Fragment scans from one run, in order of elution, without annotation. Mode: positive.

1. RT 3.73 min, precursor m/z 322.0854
STRONG (>20%):
152.0560 / 135.0294
WEAK (<20%):
153.0407 / 153.0598 / 161.0975 / 118.0617 / 99.9461 / 98.0666 / 110.0712 / 111.0440 / 259.1021 / 98.9883 / 136.0755 / 186.0729 / 242.1011 / 203.1187 / 169.1064 / 97.0248

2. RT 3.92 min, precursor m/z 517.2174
STRONG (>20%):
144.0806 / 217.0964
WEAK (<20%):
145.0851 / 218.1037 / 110.0696 / 173.1065 / 177.0529 / 156.0826 / 122.9200 / 303.1570 / 196.9797 / 129.1045 / 215.1371 / 128.0538 / 397.0048 / 471.1958 / 145.0632 / 171.0878

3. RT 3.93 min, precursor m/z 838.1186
STRONG (>20%):
622.0283 / 217.0970 / 144.0807
WEAK (<20%):
623.0298 / 218.0986 / 624.0303

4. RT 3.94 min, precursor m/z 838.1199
STRONG (>20%):
622.0280 / 217.0972
WEAK (<20%):
144.0800 / 623.0319 / 218.0993 / 145.0828

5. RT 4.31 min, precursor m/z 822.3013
STRONG (>20%):
177.0552 / 160.0961 / 142.0866 / 339.1064
WEAK (<20%):
322.1536 / 125.0609 / 340.1120 / 822.3024 / 143.0895 / 145.0288 / 322.0952 / 129.1015 / 178.0585 / 117.0344 / 286.1310 / 179.0614 / 321.0999 / 195.0703

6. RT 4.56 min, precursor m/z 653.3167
STRONG (>20%):
213.0865 / 328.1497 / 185.0905 / 116.0703 / 159.0960 / 611.3745 / 186.0906 / 231.0959 / 326.1772
WEAK (<20%):
152.1059 / 255.1508 / 272.1774 / 110.0697 / 327.1648 / 554.2555 / 136.0746 / 153.0760 / 411.2452

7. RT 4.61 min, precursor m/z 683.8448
STRONG (>20%):
622.0271 / 623.0322
WEAK (<20%):
187.1050 / 373.2058 / 213.0796 / 624.0275 / 259.1021 / 234.1241 / 177.0491 / 345.1618 / 600.3824 / 625.0986 / 247.0921 / 645.1617 / 207.0615 / 240.9578 / 382.2118 / 477.9774

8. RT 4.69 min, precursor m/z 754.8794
STRONG (>20%):
177.0552 / 391.1013 / 199.1066 / 314.1736 / 482.2612 / 171.1132 / 296.1568 / 556.2511 / 227.1009 / 229.1165 / 116.0696 / 639.3016 / 240.1409 / 201.1213 / 349.1845 / 315.1715 / 728.3345 / 467.1178

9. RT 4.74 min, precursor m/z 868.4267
STRONG (>20%):
314.1678 / 199.1073 / 540.2659 / 708.3558 / 296.1609 / 227.1040 / 171.1120 / 425.2069 / 657.3210 / 710.3351 / 541.2648 / 116.0680 / 201.1222
WEAK (<20%):
211.1067 / 228.1021 / 395.1953 / 169.1393 / 236.1018

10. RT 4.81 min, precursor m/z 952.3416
STRONG (>20%):
177.0545 / 485.1653 / 339.1062 / 147.0442
WEAK (<20%):
178.0589 / 468.1829 / 145.0264 / 952.3488 / 142.0881 / 129.0546 / 486.1624 / 160.0955 / 340.1125 / 321.0970 / 309.0940 / 323.1118 / 250.1068 / 148.0466

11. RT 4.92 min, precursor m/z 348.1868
STRONG (>20%):
123.0444 / 222.1127 / 293.1864
WEAK (<20%):
165.0542 / 223.1148 / 112.1109 / 124.0479 / 137.0592 / 129.1391 / 100.0756 / 294.1895 / 221.1265 / 136.0745

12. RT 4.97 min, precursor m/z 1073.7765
STRONG (>20%):
751.4828 / 376.2435 / 752.4834 / 484.3210 / 371.1542 / 555.3610
WEAK (<20%):
879.5382 / 376.7444 / 227.0997 / 470.2250 / 1073.7809 / 753.4857 / 169.1320 / 389.1664 / 978.9971 / 268.1652 / 485.3270 / 822.5160

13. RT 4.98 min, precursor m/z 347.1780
STRONG (>20%):
222.1121 / 163.0380 / 123.0446 / 293.1834 / 165.0552 / 145.0300 / 135.0438
WEAK (<20%):
223.1186 / 164.0762 / 117.0316 / 112.1138 / 129.1373 / 100.0745 / 89.0379 / 163.0746 / 294.1905 / 136.0480 / 284.1273

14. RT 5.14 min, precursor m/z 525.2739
STRONG (>20%):
219.1016 / 136.0758 / 173.0914 / 201.0857 / 183.1499 / 120.0799
WEAK (<20%):
189.0906 / 233.1277 / 137.0817 / 492.2887 / 159.0821 / 344.2015 / 220.1050 / 343.7015 / 442.2819 / 126.0573 / 188.0686 / 156.0767

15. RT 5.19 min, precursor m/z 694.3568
STRONG (>20%):
694.3564 / 222.1123 / 293.1859
WEAK (<20%):
493.2667 / 223.1151 / 493.7686 / 457.7294 / 531.3080 / 457.2328 / 294.1870 / 165.0577 / 458.2277 / 123.0439 / 613.3314 / 692.8503 / 384.1468 / 221.1288 / 612.8370

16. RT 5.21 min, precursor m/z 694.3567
STRONG (>20%):
694.3566 / 222.1120 / 293.1871
WEAK (<20%):
223.1169 / 692.3428 / 493.2700 / 458.2247 / 493.7747 / 165.0564 / 457.7295 / 220.0917 / 532.3156 / 492.2585 / 622.0315 / 685.8468 / 221.1266 / 692.8374 / 294.1890

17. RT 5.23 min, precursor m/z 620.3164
STRONG (>20%):
540.0053 / 477.9885 / 558.0144 / 475.9919 / 393.9718 / 120.0807 / 415.9681 / 455.9879
WEAK (<20%):
413.9765 / 331.9523 / 541.0074 / 351.9594 / 373.9650 / 185.1633 / 457.9833 / 287.9470 / 395.9631 / 245.9354

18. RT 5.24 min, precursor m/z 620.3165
STRONG (>20%):
540.0042 / 558.0150 / 477.9885 / 455.9872
WEAK (<20%):
475.9929 / 541.0075 / 393.9684 / 351.9593 / 331.9529 / 413.9771 / 289.9446 / 415.9706 / 125.9907 / 373.9655 / 269.9363 / 311.9461 / 290.9265 / 371.9681

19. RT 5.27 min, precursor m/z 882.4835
STRONG (>20%):
882.4831
WEAK (<20%):
197.1327 / 129.0995 / 259.0919 / 878.4729 / 282.1940 / 551.2643 / 880.8671 / 159.0886 / 341.0462 / 95.0500 / 104.0546 / 507.0003 / 563.2188 / 790.3531 / 242.1525 / 440.1724 / 679.9617

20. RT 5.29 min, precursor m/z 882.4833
STRONG (>20%):
882.4832
WEAK (<20%):
129.1083 / 432.7926 / 879.4564 / 493.2165 / 598.8297 / 784.9014 / 308.0836 / 488.7095 / 768.5222 / 816.2245 / 204.1346 / 743.4181 / 622.2786 / 693.7028 / 834.7276 / 864.5646 / 167.0983

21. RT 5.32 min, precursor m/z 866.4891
STRONG (>20%):
866.4872
WEAK (<20%):
120.0805 / 491.0835 / 287.1355 / 753.4135 / 309.1559 / 864.4836 / 132.0828

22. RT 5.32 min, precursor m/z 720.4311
STRONG (>20%):
720.4319
WEAK (<20%):
718.0677 / 338.1260 / 120.0796 / 369.1150 / 222.1129 / 674.4201 / 104.0729 / 294.1317 / 159.1226 / 233.0719 / 718.3943 / 471.2163 / 341.1837 / 126.0658 / 353.1778 / 503.1529 / 169.1427

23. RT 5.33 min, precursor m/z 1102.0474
STRONG (>20%):
432.7839 / 864.5645 / 865.5729 / 169.1364 / 597.4044 / 389.1763 / 668.4489 / 197.1340 / 268.1623 / 371.1593 / 669.4489 / 230.1105 / 912.9808 / 400.1774 / 170.0360 / 110.0749 / 912.4653 / 1091.5460

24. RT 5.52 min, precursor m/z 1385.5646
STRONG (>20%):
435.1619 / 1383.2317 / 1383.5704 / 1383.9000 / 249.0974 / 1382.8993 / 320.1343 / 436.1647 / 221.1017
WEAK (<20%):
250.1039 / 1377.8943 / 435.2269 / 1377.5681 / 532.2065 / 1238.8196 / 1349.8910 / 1358.5562 / 1037.9283

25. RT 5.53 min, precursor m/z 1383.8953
STRONG (>20%):
435.1600 / 1383.8983 / 249.0974 / 320.1328 / 221.1018 / 436.1625
WEAK (<20%):
250.1004 / 1377.5856 / 437.1602 / 1038.9564 / 1379.2238 / 1273.2346 / 238.1513 / 110.0708 / 1301.5427 / 1239.1620 / 1359.5692 / 1246.0588

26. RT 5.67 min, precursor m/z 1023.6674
STRONG (>20%):
249.0972 / 221.1031 / 435.1614 / 320.1369 / 1023.6689 / 120.0841 / 160.0922 / 321.1336
WEAK (<20%):
110.0704 / 1019.1724 / 159.0908 / 250.1011 / 130.0666 / 222.1040 / 132.0765 / 1019.6513 / 903.5674 / 1015.6503

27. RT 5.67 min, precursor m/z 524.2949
STRONG (>20%):
398.3401 / 399.3446
WEAK (<20%):
400.3448 / 127.0418 / 147.0681 / 85.0290 / 97.0288 / 120.0841 / 98.0351 / 145.0498 / 398.4348 / 129.0524 / 164.0536 / 91.0587 / 130.0538 / 383.2754 / 205.0760 / 268.1380

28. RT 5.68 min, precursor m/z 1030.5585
STRONG (>20%):
1030.5525
WEAK (<20%):
136.0848 / 86.0982 / 384.2357 / 141.1104 / 978.8264 / 987.1612 / 155.0828 / 316.0638 / 334.1707 / 415.2151 / 702.1281 / 382.1824 / 981.4720 / 378.3438 / 534.0438 / 539.2717 / 975.4763

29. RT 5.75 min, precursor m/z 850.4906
STRONG (>20%):
850.4938
WEAK (<20%):
213.1654 / 249.1006 / 171.0774 / 435.1696 / 116.0741 / 130.0507 / 102.0544 / 144.0855 / 396.3200 / 130.0680 / 564.5648 / 119.0817 / 204.0864 / 214.1653 / 284.1315 / 338.1641 / 129.0978

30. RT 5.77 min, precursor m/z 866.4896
STRONG (>20%):
866.4889
WEAK (<20%):
253.1953

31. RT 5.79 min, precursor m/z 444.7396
STRONG (>20%):
398.3418 / 399.3448
WEAK (<20%):
400.3483 / 85.0294 / 129.0552

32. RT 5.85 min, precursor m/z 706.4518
STRONG (>20%):
706.4522

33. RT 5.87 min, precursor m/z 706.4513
STRONG (>20%):
706.4511
WEAK (<20%):
704.4316

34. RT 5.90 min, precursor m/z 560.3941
STRONG (>20%):
560.3926
WEAK (<20%):
558.3727 / 84.0788 / 142.0876 / 285.0740 / 256.0835 / 142.9826 / 281.0697 / 188.9483 / 342.9806 / 107.0556 / 193.9720 / 427.7099 / 445.7425 / 251.0462 / 282.1341 / 180.9100 / 312.1138

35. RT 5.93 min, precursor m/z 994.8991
STRONG (>20%):
249.0971 / 435.1614 / 994.8953 / 159.0918 / 221.1046 / 155.0802 / 233.1287 / 130.0631 / 120.0826 / 320.1348 / 378.2002 / 160.0909 / 222.1053 / 281.1568 / 110.0724 / 136.0756 / 129.1005 / 436.1630

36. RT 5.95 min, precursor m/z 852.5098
STRONG (>20%):
852.5073
WEAK (<20%):
850.4932 / 130.0702 / 110.0684 / 427.9809 / 143.1346 / 563.3979 / 185.0627 / 784.2493 / 335.1089 / 727.5806 / 387.2130 / 622.0254 / 737.6660 / 84.0769 / 136.0781 / 320.1810 / 129.0999

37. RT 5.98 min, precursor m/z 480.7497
STRONG (>20%):
398.3412 / 399.3447
WEAK (<20%):
129.0538 / 480.7483 / 255.0463 / 111.0439 / 380.3289 / 458.7575 / 459.2541 / 400.3469 / 85.0288 / 98.0986 / 150.1266 / 105.0170 / 381.3351 / 233.0633 / 126.9982 / 440.3569

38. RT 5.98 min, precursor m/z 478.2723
STRONG (>20%):
398.3413 / 399.3437
WEAK (<20%):
129.0551 / 255.0456 / 111.0440 / 458.7547 / 380.3279 / 400.3490 / 85.0285 / 105.0182 / 426.3431 / 98.0983 / 189.0768 / 459.2527 / 147.0651 / 381.3311 / 437.7541 / 233.0663

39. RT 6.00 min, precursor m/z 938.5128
STRONG (>20%):
938.5118
WEAK (<20%):
894.5200 / 895.5207 / 189.0757 / 896.5245 / 380.3306 / 734.4476 / 398.3419

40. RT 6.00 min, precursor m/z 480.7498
STRONG (>20%):
398.3410 / 399.3446 / 129.0533
WEAK (<20%):
480.7516 / 111.0444 / 426.3308 / 400.3417 / 233.0677 / 215.0541 / 189.0779 / 380.3289 / 99.1008 / 349.9792 / 429.2548 / 161.0623 / 157.0501 / 87.0092 / 255.0481

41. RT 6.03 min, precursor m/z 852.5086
STRONG (>20%):
852.5060
WEAK (<20%):
850.4901 / 185.1620 / 698.1561 / 837.3724 / 830.8203 / 213.1585 / 103.0551 / 213.0972 / 810.7181 / 263.1397 / 847.6106 / 581.1060 / 644.1779 / 844.6146 / 563.2068 / 443.2044 / 326.1827

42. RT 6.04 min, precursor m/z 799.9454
STRONG (>20%):
213.1601 / 227.1025 / 185.1646 / 199.1065 / 183.1487 / 326.1675 / 211.1443 / 746.9152 / 129.1027
WEAK (<20%):
136.0750 / 718.8938 / 747.3963 / 145.0452 / 297.2294 / 214.1610 / 718.4002 / 718.6335 / 756.4312

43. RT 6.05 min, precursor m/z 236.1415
STRONG (>20%):
142.1227 / 136.0529
WEAK (<20%):
124.1119 / 143.1258 / 138.0503 / 137.0537 / 123.1159 / 236.1430 / 107.0868 / 95.0879 / 85.0660 / 86.0617 / 75.0685

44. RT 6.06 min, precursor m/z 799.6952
STRONG (>20%):
213.1596 / 185.1644 / 227.1022 / 199.1073 / 718.8950 / 86.0973 / 183.1490
WEAK (<20%):
326.1673 / 746.6498 / 326.2431 / 399.2629 / 201.1213 / 718.3892 / 186.1689 / 136.0757 / 211.1433 / 746.9105 / 719.1396

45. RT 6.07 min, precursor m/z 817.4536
STRONG (>20%):
213.1595 / 185.1658 / 199.1082 / 227.1021 / 326.1722 / 211.1422 / 136.0736 / 183.1492 / 326.2451 / 735.8914 / 214.1664 / 732.8829 / 186.1647 / 736.4060 / 764.6647 / 470.2933 / 736.6488 / 765.1769

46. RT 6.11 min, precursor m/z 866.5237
STRONG (>20%):
866.5242 / 116.0703
WEAK (<20%):
120.0796 / 136.0738 / 215.1406 / 227.1055 / 860.7774 / 187.1448 / 863.9928 / 263.1367 / 218.1367 / 86.0595 / 171.1128 / 758.7361 / 195.1119 / 217.1351 / 696.5656 / 237.1226

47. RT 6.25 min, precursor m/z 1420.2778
STRONG (>20%):
1420.2695 / 1410.9473 / 217.1397 / 245.1279 / 116.0716 / 187.1492 / 1414.6132 / 1375.6411 / 1380.1821
WEAK (<20%):
1410.3134 / 1242.9445 / 1414.5557 / 1065.9921 / 1254.5801 / 1414.7313 / 1416.2977 / 1406.2344 / 1355.3129

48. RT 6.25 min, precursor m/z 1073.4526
STRONG (>20%):
116.0685 / 187.1420 / 263.1379 / 1071.7118 / 136.0729 / 1070.6959 / 129.1006 / 1071.4642 / 213.1592 / 215.1354 / 1063.9330 / 217.1353 / 1071.2172 / 245.1313 / 1070.9559 / 1073.4396
WEAK (<20%):
142.1282 / 1069.9836

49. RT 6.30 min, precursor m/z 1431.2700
STRONG (>20%):
1431.2725 / 116.0710 / 217.1319 / 360.1909 / 1392.6407 / 1425.9395 / 136.0742 / 263.1377 / 1424.9221 / 245.1276 / 1420.9873
WEAK (<20%):
187.1422 / 1392.9412 / 1425.6074 / 1424.9415 / 129.0988 / 1387.3256 / 1411.1631

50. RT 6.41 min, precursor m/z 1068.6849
STRONG (>20%):
116.0698 / 136.0746 / 1068.6748 / 157.0998 / 187.1446 / 185.0905 / 1033.7202 / 229.1516 / 1062.8824 / 120.0790 / 1066.1890 / 1063.6993
WEAK (<20%):
171.1120 / 245.1295 / 1044.1989 / 1059.1907 / 147.0432 / 1027.7452

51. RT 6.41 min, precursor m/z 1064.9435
STRONG (>20%):
116.0693 / 136.0738 / 187.1439 / 86.0967 / 91.0530 / 1060.4569 / 120.0788 / 157.0985 / 189.0882 / 217.1309 / 1036.6693
WEAK (<20%):
229.1585 / 360.1912 / 474.4501 / 1064.9442 / 996.4534 / 372.4496 / 237.1216

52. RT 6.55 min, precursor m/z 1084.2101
STRONG (>20%):
116.0728
WEAK (<20%):
187.1429 / 1084.2031 / 136.0741 / 1079.9425 / 836.1240 / 1065.7045 / 120.0803 / 242.1817 / 116.0997 / 86.0981 / 278.0476 / 1054.9647 / 1078.9872 / 1082.2043 / 91.0359 / 229.1521 / 555.8957

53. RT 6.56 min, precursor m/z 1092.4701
STRONG (>20%):
116.0709 / 229.1545 / 1092.4724 / 136.0746 / 187.1447 / 86.0939 / 237.1226 / 120.0791 / 131.0799
WEAK (<20%):
215.1370 / 272.1579 / 1030.7378 / 143.1176 / 249.1268 / 1079.2555 / 724.8913 / 1031.2523 / 995.5319

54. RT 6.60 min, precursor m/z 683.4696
STRONG (>20%):
353.2295 / 622.0289 / 354.2320
WEAK (<20%):
351.2162 / 540.0069 / 623.0279 / 195.1063 / 387.2161 / 166.0231 / 369.1868 / 542.1989 / 137.1330 / 202.7904 / 361.1707 / 355.2355 / 562.9645 / 383.1084 / 449.9124

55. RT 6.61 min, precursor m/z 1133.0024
STRONG (>20%):
185.1645 / 213.1615 / 116.0693 / 1133.0159 / 245.1272 / 120.0789 / 186.1713
WEAK (<20%):
143.1220 / 187.1457 / 217.1305 / 271.1853 / 1079.7908 / 1126.4048 / 1091.9591 / 159.0743 / 1018.5936 / 107.9998 / 229.1674

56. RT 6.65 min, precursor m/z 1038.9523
STRONG (>20%):
177.1008 / 120.0789 / 116.0706 / 1038.9438 / 86.0981 / 205.0980 / 234.1378 / 187.1405 / 247.1047 / 229.1539 / 136.0747 / 249.1321 / 249.1028
WEAK (<20%):
265.1179 / 206.0981 / 977.2407 / 116.1018 / 147.1156

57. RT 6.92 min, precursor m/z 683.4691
STRONG (>20%):
622.0276 / 353.2300
WEAK (<20%):
623.0341 / 477.9880 / 364.0214 / 300.2880 / 403.1733 / 387.2249 / 496.8617 / 474.2728 / 348.1402 / 624.0258 / 312.8834 / 379.9428 / 435.7201 / 477.0351 / 435.0356 / 543.6718

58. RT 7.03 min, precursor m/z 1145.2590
STRONG (>20%):
185.1673 / 116.0680 / 229.1536 / 213.1599 / 237.1205
WEAK (<20%):
1116.7645 / 187.1786 / 136.0748 / 426.1551 / 873.8129 / 931.5126 / 86.0973 / 1145.2725 / 189.0903 / 1109.2638 / 145.0992 / 479.0652 / 1110.7372

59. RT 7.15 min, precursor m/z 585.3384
STRONG (>20%):
371.2144 / 202.1077 / 372.2199 / 585.3348 / 324.2162 / 123.1155
WEAK (<20%):
325.2176 / 162.0729 / 328.9717 / 124.1213 / 326.2115 / 453.2968 / 102.0905 / 228.1212 / 351.2301 / 304.0937 / 538.3372 / 411.9965

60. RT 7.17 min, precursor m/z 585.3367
STRONG (>20%):
216.1229
WEAK (<20%):
585.3329 / 159.0631 / 202.1066 / 242.1393 / 371.2187 / 324.2076 / 123.1149 / 217.1258 / 110.0740 / 95.0907 / 102.1045 / 102.1226 / 372.2179 / 538.3270 / 197.9689 / 167.1393 / 185.0046

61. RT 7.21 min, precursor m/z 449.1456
STRONG (>20%):
337.0247 / 393.0843 / 394.0915
WEAK (<20%):
338.0287 / 227.0541 / 163.0159 / 181.1131 / 147.1293 / 159.9889 / 187.0170 / 396.1097 / 98.9853 / 355.0408 / 140.9639 / 239.0485 / 175.0155 / 129.1044 / 172.9835

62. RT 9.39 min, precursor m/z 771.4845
STRONG (>20%):
771.4853
WEAK (<20%):
327.3760 / 380.2647 / 247.2062 / 290.0574 / 623.7427 / 769.5525 / 192.1045 / 290.8944 / 521.7053 / 316.9588 / 452.8735 / 300.0367 / 402.8980 / 552.9978 / 605.9254 / 608.9048 / 743.7869

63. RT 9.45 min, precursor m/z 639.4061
STRONG (>20%):
639.4097
WEAK (<20%):
271.1615 / 132.9876 / 126.0574 / 120.0818 / 481.3922 / 637.3932 / 280.2735 / 246.1181 / 395.9361 / 399.9103 / 162.0758 / 299.9471 / 356.0723 / 482.1210 / 259.1119 / 138.0533 / 375.2151

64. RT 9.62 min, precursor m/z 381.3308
STRONG (>20%):
381.3306 / 129.0471 / 113.0197 / 111.0359 / 363.3209
WEAK (<20%):
347.2868 / 96.0061 / 365.2972 / 271.2923 / 248.0651 / 365.2591 / 132.9737 / 113.0414 / 345.2733 / 326.8436 / 165.0892 / 219.0417 / 101.0205

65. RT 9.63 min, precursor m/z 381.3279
STRONG (>20%):
381.3311 / 129.0483 / 127.0306 / 363.3166
WEAK (<20%):
145.0426 / 347.2833 / 111.0370 / 364.3258 / 147.9004 / 128.0605 / 131.0030 / 365.3025 / 115.9540 / 183.0907 / 222.8988 / 139.0652 / 115.9904 / 220.0070

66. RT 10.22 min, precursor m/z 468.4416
STRONG (>20%):
368.3528 / 468.4368 / 312.2954 / 311.2950 / 328.3209 / 102.0931
WEAK (<20%):
369.3566 / 81.0677 / 370.3529 / 358.7142 / 125.1386 / 380.3092 / 210.9024 / 192.9594 / 213.0040 / 193.0091 / 177.0236 / 165.8282

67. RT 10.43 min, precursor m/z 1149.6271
STRONG (>20%):
552.4982 / 553.5010
WEAK (<20%):
1149.6254 / 598.1381 / 261.0387 / 162.0773 / 554.5060 / 599.1390 / 280.2653 / 298.2713 / 534.4863 / 245.2268

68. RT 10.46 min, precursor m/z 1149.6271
STRONG (>20%):
552.4983 / 553.5007 / 598.1351
WEAK (<20%):
162.0762 / 261.0339 / 554.5014 / 1149.6244 / 280.2610 / 298.2760 / 262.2609 / 126.0524 / 263.2451 / 480.3457 / 299.2818 / 1132.1243 / 947.2293 / 971.5592 / 535.4994

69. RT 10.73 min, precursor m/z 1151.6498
STRONG (>20%):
554.5194 / 555.5204 / 162.0766
WEAK (<20%):
1151.6537 / 598.1422 / 556.5253 / 261.0389 / 97.1049 / 437.0786 / 435.9432 / 990.5383 / 163.0797 / 256.2538 / 622.0349 / 551.1328 / 133.9832 / 1042.0425 / 798.1814

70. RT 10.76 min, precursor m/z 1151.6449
STRONG (>20%):
554.5159 / 555.5182 / 1151.6359
WEAK (<20%):
261.0372 / 598.1393 / 599.1529 / 162.0786 / 536.5531 / 365.1112 / 144.0638 / 889.3445 / 537.5113 / 557.5106 / 1018.7512 / 310.2859 / 947.4548 / 310.0933 / 552.5483

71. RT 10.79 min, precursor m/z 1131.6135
STRONG (>20%):
534.4891 / 516.4753 / 535.4911 / 261.0365 / 1131.6155 / 598.1390 / 162.0773 / 262.2539
WEAK (<20%):
517.4777 / 952.5491 / 536.4911 / 953.5369 / 776.5098 / 262.0450 / 123.1205 / 163.0804 / 600.1591 / 263.2544

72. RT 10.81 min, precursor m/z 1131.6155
STRONG (>20%):
534.4861 / 535.4910 / 516.4765 / 262.2517 / 162.0761 / 261.0370 / 598.1344 / 1131.6133
WEAK (<20%):
953.5396 / 517.4816 / 952.5428 / 263.2528 / 262.0383 / 599.1336 / 109.0996 / 777.5192 / 536.4908 / 338.1069

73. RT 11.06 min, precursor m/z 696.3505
STRONG (>20%):
659.2916 / 581.2487 / 637.3112
WEAK (<20%):
525.1821 / 393.0874 / 638.3140 / 582.2509 / 240.0477 / 660.3073 / 526.1870 / 638.4434 / 338.0268 / 639.3247 / 337.0341 / 527.1785 / 579.6598 / 583.2504 / 141.9680

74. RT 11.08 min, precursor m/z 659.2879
STRONG (>20%):
659.2875
WEAK (<20%):
138.0573 / 639.3153 / 144.0618 / 168.0664 / 583.2466 / 126.0638 / 236.8739 / 280.2683 / 584.2507 / 641.3258 / 326.9485 / 151.1490 / 250.2469 / 288.9211 / 109.0959 / 147.1198 / 205.0954

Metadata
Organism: Solanum tuberosum
Acquired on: maXis Impact
Preparation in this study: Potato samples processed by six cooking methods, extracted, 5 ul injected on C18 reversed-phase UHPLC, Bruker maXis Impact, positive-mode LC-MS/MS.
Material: potato tuber
Treatment: raw (unprocessed)
Flesh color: White
Method: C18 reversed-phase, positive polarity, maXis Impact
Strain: Russet Burbank
Project: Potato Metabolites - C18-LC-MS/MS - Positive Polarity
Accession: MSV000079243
